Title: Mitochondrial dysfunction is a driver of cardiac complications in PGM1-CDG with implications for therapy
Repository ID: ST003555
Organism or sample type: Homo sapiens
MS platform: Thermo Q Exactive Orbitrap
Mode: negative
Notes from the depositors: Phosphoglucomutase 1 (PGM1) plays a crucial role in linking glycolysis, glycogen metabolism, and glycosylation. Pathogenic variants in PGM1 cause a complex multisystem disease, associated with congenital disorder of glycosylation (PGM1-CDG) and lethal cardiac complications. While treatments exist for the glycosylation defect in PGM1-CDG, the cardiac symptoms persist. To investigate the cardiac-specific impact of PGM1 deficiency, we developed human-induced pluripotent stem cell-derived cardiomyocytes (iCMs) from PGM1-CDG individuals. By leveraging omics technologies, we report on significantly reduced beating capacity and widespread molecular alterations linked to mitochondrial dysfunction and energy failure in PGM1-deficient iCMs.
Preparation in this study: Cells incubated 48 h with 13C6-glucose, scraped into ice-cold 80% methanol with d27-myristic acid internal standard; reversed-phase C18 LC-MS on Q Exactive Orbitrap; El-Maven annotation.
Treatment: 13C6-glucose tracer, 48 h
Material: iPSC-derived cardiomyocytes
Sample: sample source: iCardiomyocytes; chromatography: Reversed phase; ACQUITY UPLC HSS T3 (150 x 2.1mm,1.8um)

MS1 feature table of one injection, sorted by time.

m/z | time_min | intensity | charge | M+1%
198.114 | 16.51 | 1.6e6 | - | -
141.017 | 16.54 | 1.3e7 | - | -
99.926 | 16.57 | 2.4e6 | - | -
270.134 | 16.57 | 1.9e6 | 1 | 12
133.014 | 16.62 | 6.0e6 | - | -
119.035 | 16.62 | 4.9e6 | - | -
132.924 | 16.62 | 4.0e6 | - | -
115.922 | 16.66 | 9.4e5 | - | -
130.944 | 16.70 | 1.4e7 | - | -
157.087 | 16.70 | 8.7e6 | 1 | 9
100.934 | 16.70 | 6.1e6 | - | -
132.924 | 16.70 | 3.8e6 | - | -
352.158 | 16.74 | 9.1e5 | 1 | 14
119.035 | 16.77 | 5.2e6 | - | -
130.944 | 16.78 | 1.4e7 | - | -
157.087 | 16.78 | 8.7e6 | - | -
133.014 | 16.78 | 5.7e6 | - | -
132.924 | 16.78 | 4.2e6 | - | -
187.098 | 16.78 | 4.1e6 | - | -
116.921 | 16.78 | 3.6e6 | - | -
119.035 | 16.82 | 5.1e6 | - | -
369.275 | 16.84 | 5.2e5 | - | -
155.072 | 16.89 | 1.0e7 | - | -
288.181 | 16.90 | 2.2e6 | 1 | 16
155.072 | 16.95 | 1.2e7 | 1 | 9
100.934 | 16.95 | 6.3e6 | - | -
111.082 | 16.96 | 3.1e6 | - | -
192.067 | 16.96 | 2.2e6 | 1 | 10
205.035 | 16.96 | 1.1e6 | 1 | 9
241.106 | 16.96 | 8.2e5 | - | -
116.929 | 16.99 | 1.6e7 | - | -
258.134 | 16.99 | 6.5e5 | - | -
224.129 | 17.00 | 8.6e5 | - | -
159.099 | 17.00 | 4.8e5 | - | -
129.056 | 17.01 | 6.0e6 | - | -
129.056 | 17.04 | 9.2e6 | - | -
141.017 | 17.06 | 1.2e7 | - | -
133.014 | 17.06 | 5.0e6 | - | -
132.924 | 17.06 | 3.6e6 | - | -
119.035 | 17.07 | 4.8e6 | - | -
